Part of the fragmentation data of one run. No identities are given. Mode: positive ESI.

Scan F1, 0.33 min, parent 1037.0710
              m/z RelativeIntensity
         114.8932                53
         116.0702               999
         116.8980                62
         117.0727                70
         175.1216               166
         219.0822                55
         862.8610                63
         922.0096               538
         923.0166                73
         924.0321                51

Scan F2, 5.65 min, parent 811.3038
              m/z RelativeIntensity
         120.9647                80
         184.0670                82
         239.1445                88
         414.8230                85
         425.1365               999
         425.2068                82
         426.1389               466
         427.1331               246
         489.9576                99
         528.2319                85

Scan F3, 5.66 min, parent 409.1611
              m/z RelativeIntensity
          81.0769               115
         111.0665               128
         141.0002               131
         160.0454               113
         189.1632               111
         190.8923               119
         227.1053               113
         254.0390               121
         275.1363               113
         409.1650               999

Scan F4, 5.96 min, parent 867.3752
              m/z RelativeIntensity
         109.1060               117
         213.1802               129
         234.0601               127
         437.1888               200
         453.1650               999
         454.1743               380
         456.1721               169
         659.1671               196
         752.0673               142
         770.1370               125

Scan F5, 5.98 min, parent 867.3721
              m/z RelativeIntensity
         151.0077                98
         253.9598                98
         436.3094               132
         437.1913               354
         453.1642               999
         453.2012               276
         454.1674               524
         455.1642               211
         587.0867               116
         589.0052               102

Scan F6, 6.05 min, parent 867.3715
              m/z RelativeIntensity
         329.1835                34
         382.4439                29
         437.1870               112
         438.1842                45
         453.1655               999
         453.2213                67
         454.1700               363
         454.2412                31
         455.1705               132
         497.9767                34

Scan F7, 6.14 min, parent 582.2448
              m/z RelativeIntensity
         120.0767               131
         166.0980               121
         167.1012               109
         184.0719               134
         400.9852               107
         437.1928               999
         437.2431               137
         438.1974               441
         439.1963               206
         489.1345               132

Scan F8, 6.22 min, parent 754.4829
              m/z RelativeIntensity
         184.0721               240
         246.9728               134
         263.0587               137
         284.1646               128
         286.0476               160
         296.1542               139
         339.2899               154
         437.1952               999
         438.1866               175
         438.2649               156

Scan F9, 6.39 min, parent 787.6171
              m/z RelativeIntensity
          67.9621                91
          91.9472               121
         184.0727               999
         327.1528                88
         337.2793               111
         539.9609                85
         540.2750                91
         605.5494               100
         606.5493               149
         725.2712                88

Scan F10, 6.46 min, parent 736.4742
              m/z RelativeIntensity
         184.0707               245
         185.0804               116
         246.8231               150
         264.9355               100
         309.2196               110
         312.0504               105
         437.1939               999
         438.1935               331
         538.8575               103
         618.2795               106

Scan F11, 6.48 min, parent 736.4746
              m/z RelativeIntensity
         145.0153               135
         184.0753               500
         185.0792               204
         380.2703               180
         437.1946               999
         438.1935               240
         438.2635               166
         439.2020               213
         526.2151               139
         536.9258               139

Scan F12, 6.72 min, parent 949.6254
              m/z RelativeIntensity
         104.1087               453
         126.9245               134
         184.0718               113
         457.9648               124
         494.2938               109
         496.3369               999
         497.3406               459
         498.3441               159
         518.3203               142
         519.3284               132

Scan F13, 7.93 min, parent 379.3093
              m/z RelativeIntensity
         116.0015                98
         125.0190               130
         135.1147               101
         166.0637                98
         176.0646               136
         182.0834               153
         195.0928                86
         209.1059               132
         241.0855               155
         379.3114               999

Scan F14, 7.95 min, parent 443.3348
              m/z RelativeIntensity
          86.0980               115
         177.0446               161
         239.0097               127
         263.8108               127
         340.3053               104
         345.1003               125
         358.2513               131
         363.2123               146
         379.3174               134
         443.3332               999

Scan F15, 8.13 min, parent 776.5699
              m/z RelativeIntensity
         146.9791               216
         149.9593                90
         184.0721               999
         185.0739               134
         210.1177               104
         597.4801               110
         603.5046               121
         632.5742                94
         633.5918               157
         634.5969               173

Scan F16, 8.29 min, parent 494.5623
              m/z RelativeIntensity
         177.1080               131
         204.1186               133
         242.2876               195
         251.0451               245
         307.1080               999
         307.1433               133
         363.1714               400
         385.1586               161
         441.2159               154
         494.5640               349

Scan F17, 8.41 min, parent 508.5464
              m/z RelativeIntensity
          54.0467                78
          85.1019                86
         165.8002                81
         179.0793                85
         256.2597               176
         256.3005                74
         260.1048                86
         284.2938               128
         451.3359                95
         508.5450               999

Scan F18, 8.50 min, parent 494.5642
              m/z RelativeIntensity
         209.0902                89
         210.0781                89
         242.2826               159
         251.0950                99
         264.2630                86
         270.2833               102
         280.1048                89
         307.1038               157
         315.1942                89
         494.5660               999

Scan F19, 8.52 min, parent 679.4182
              m/z RelativeIntensity
         166.0689               126
         184.0732               407
         264.2646               227
         393.2057               122
         434.1890               146
         473.3161               134
         523.2875               130
         537.5275               122
         551.3310               136
         679.4167               999

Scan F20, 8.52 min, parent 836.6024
              m/z RelativeIntensity
         184.0728               999
         185.0763               146
         576.5040                84
         577.5165                93
         578.5281                79
         652.5973                85
         777.5908               100
         782.5700                99
         834.5865                71
         836.6050               148

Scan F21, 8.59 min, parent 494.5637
              m/z RelativeIntensity
         101.9255               151
         140.0691               230
         176.0750               135
         184.0719               120
         242.2844               254
         257.2461               109
         353.7989               100
         423.3569                94
         452.2814               116
         494.5658               999

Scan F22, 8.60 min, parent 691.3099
              m/z RelativeIntensity
          86.0961                94
         151.0126                94
         184.0125                99
         184.0723               999
         185.0755               106
         333.2863                91
         371.2305                91
         671.3311               113
         672.4926                89
         691.3115               592

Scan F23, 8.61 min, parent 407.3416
              m/z RelativeIntensity
          98.0948                54
         125.0020               103
         182.0847                55
         184.0716               205
         189.0048                45
         195.0927                45
         251.1516                45
         264.2652               100
         286.1654                54
         407.3414               999

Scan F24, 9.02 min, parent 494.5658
              m/z RelativeIntensity
          85.1003                44
         171.1353                44
         259.1113                43
         270.3139                45
         348.7431                46
         351.2310                47
         368.9054                46
         427.3211                47
         453.3049                47
         494.5654               999

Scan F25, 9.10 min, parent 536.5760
              m/z RelativeIntensity
          81.0751               147
         256.2617               179
         264.2715               215
         281.2936               149
         282.2748               210
         284.2955               333
         346.1273               155
         397.3695               229
         493.4712               130
         536.5775               999

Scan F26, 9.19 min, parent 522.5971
              m/z RelativeIntensity
          85.1013                74
         149.0214                60
         155.0087                61
         184.0722                69
         270.2755                63
         270.3147                61
         331.3085                60
         353.0673                67
         377.3500                63
         522.5960               999

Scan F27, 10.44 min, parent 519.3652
              m/z RelativeIntensity
          53.9897                97
          85.1013               105
         107.0869                91
         152.0058               102
         190.1080                96
         270.3148               103
         369.3949                88
         407.2417               171
         408.2871               108
         519.3631               999

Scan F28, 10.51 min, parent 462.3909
              m/z RelativeIntensity
          85.0992               453
         112.0806               489
         149.0185               489
         171.0650               418
         237.0771               460
         242.2840               439
         420.3520               999
         421.3358               680
         450.4312               446
         462.3953               652

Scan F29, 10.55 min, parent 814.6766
              m/z RelativeIntensity
         184.0732               999
         186.0767                90
         264.2661               135
         616.5961               105
         687.5970                84
         757.5647                95
         811.5991                97
         812.5156                78
         812.5530               137
         812.6164                88

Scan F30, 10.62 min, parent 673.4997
              m/z RelativeIntensity
          80.9465               146
          89.0596               153
          91.0555               190
         133.0886               181
         135.0040               146
         321.2511               172
         391.2375               157
         508.1519               165
         671.4814               150
         673.5082               999

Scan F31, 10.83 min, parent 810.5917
              m/z RelativeIntensity
         128.0467               139
         184.0730               999
         185.0776               257
         625.5188               258
         626.5152               226
         642.5070               172
         749.5114               159
         750.4985               179
         751.5053               258
         808.5814               453

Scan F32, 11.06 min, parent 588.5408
              m/z RelativeIntensity
         101.0685               122
         231.2466               119
         241.1506               116
         282.0748               103
         322.2995               100
         358.3533               103
         494.5679               103
         583.9520               104
         586.5910                98
         588.5410               999

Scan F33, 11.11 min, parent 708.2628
              m/z RelativeIntensity
         184.0714               314
         257.2462               130
         467.7277               134
         588.5264               175
         667.2349               999
         668.2381               366
         669.2298               483
         670.2355               213
         685.2545               163
         704.5130               173

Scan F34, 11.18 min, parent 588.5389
              m/z RelativeIntensity
          99.0798               168
         160.0330               176
         283.2609               181
         410.7849               179
         436.3722               168
         437.3736               152
         558.4830               163
         585.5519               160
         586.5855               179
         588.5460               999

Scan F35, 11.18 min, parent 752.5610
              m/z RelativeIntensity
          99.1134               127
         184.0740               125
         573.5073               145
         615.4883               153
         709.3821               999
         710.3856               521
         711.3802               497
         712.3848               273
         749.5419               187
         752.5595               423

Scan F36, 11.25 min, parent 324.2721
              m/z RelativeIntensity
          90.9740                92
          99.0151               150
         108.0747                91
         112.0209               241
         133.0251               103
         134.0864                94
         143.0617                78
         282.3255                72
         293.0877               104
         324.2730               999

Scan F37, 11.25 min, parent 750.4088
              m/z RelativeIntensity
         184.0735               219
         251.0918               132
         605.5367               111
         709.3821               999
         710.3884               478
         711.3821               434
         711.4747               114
         712.3923               152
         747.4860               163
         748.5002               256

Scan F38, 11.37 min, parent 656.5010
              m/z RelativeIntensity
         179.0715               183
         190.0171               130
         207.0663               145
         216.9171               151
         225.0743               999
         225.1134               153
         264.1283               123
         264.2692               142
         544.3657               142
         656.5000               338

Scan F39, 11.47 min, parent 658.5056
              m/z RelativeIntensity
         223.0646               225
         225.0775               999
         226.0778               299
         243.0849               299
         317.2020               259
         355.2177               401
         655.4958               382
         656.4863               253
         656.5330               225
         658.5007               647

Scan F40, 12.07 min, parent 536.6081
              m/z RelativeIntensity
         147.0161               173
         162.9969               251
         218.7479               157
         268.3041               157
         276.1629               173
         282.2801               852
         297.2363               154
         299.3065               173
         492.5520               152
         536.6109               999

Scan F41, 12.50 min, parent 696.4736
              m/z RelativeIntensity
         158.9634               143
         208.9005               120
         226.9517               130
         560.5016               999
         561.5058               552
         561.5765               131
         653.5800               118
         692.6113               116
         694.6276               192
         694.6668               315

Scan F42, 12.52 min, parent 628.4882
              m/z RelativeIntensity
         133.0860                77
         176.0596                73
         508.4614                70
         511.0241                69
         560.4351                72
         560.5004               999
         561.5054               475
         562.5044               129
         563.5076                74
         564.5320                76

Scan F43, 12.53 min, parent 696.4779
              m/z RelativeIntensity
         218.9160                84
         261.1671                69
         422.0255                65
         545.4263                66
         558.0330                65
         560.4996               999
         561.5029               345
         562.5052               145
         633.4966                69
         694.6300               185

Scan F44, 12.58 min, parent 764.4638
              m/z RelativeIntensity
          90.9741               189
         158.9640               747
         184.0745               999
         226.9512               558
         226.9774               247
         467.3765               245
         560.5056               218
         605.5492               208
         639.4888               242
         730.5239               195

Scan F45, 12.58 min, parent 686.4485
              m/z RelativeIntensity
         185.8974               163
         226.0260               170
         227.1811               132
         249.9598               137
         265.2697               127
         560.5002               999
         560.6013               206
         561.5039               345
         562.5182               225
         627.5027               132

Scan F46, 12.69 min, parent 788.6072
              m/z RelativeIntensity
         149.1297               139
         164.0078               144
         184.0730               999
         186.0796               139
         561.4974               271
         627.5322               125
         650.5275               158
         747.4910               142
         786.4764               139
         788.6054               158

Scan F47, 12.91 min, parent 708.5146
              m/z RelativeIntensity
         184.0693               227
         495.2685               680
         496.2677               310
         551.3306               848
         552.3329               589
         607.3950               947
         608.3989               552
         609.3931               251
         663.4548               999
         664.4576               482

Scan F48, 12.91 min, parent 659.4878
              m/z RelativeIntensity
         147.0170               153
         439.2043               277
         482.5399               160
         495.2652               999
         495.3217               202
         496.2733               197
         551.3318               715
         591.4950               362
         592.5010               247
         607.3976               268

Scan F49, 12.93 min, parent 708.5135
              m/z RelativeIntensity
         439.2057               165
         495.2685               492
         496.2719               191
         551.3298               579
         552.3352               331
         553.3365               128
         607.3933               999
         608.3928               334
         663.4565               461
         664.4557               431

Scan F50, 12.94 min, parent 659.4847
              m/z RelativeIntensity
         266.0733               126
         383.1329               127
         439.2050               182
         495.2659               999
         496.2678               139
         551.3306               917
         590.5381               133
         592.5031               259
         593.4994               174
         607.3943               909

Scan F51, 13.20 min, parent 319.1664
              m/z RelativeIntensity
         107.0601               135
         180.1073               100
         213.1149               377
         214.1130                98
         214.1420               106
         237.1125               209
         238.1120               143
         278.1349               279
         279.1460               143
         319.1647               999

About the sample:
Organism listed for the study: Homo sapiens
Acquired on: maXis
Preparation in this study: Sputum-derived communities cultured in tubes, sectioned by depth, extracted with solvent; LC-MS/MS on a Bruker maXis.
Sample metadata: material: sputum culture section; treatment: tobramycin
Title: 3D WinCF Tubes
Tags: cystic fibrosis
Accession: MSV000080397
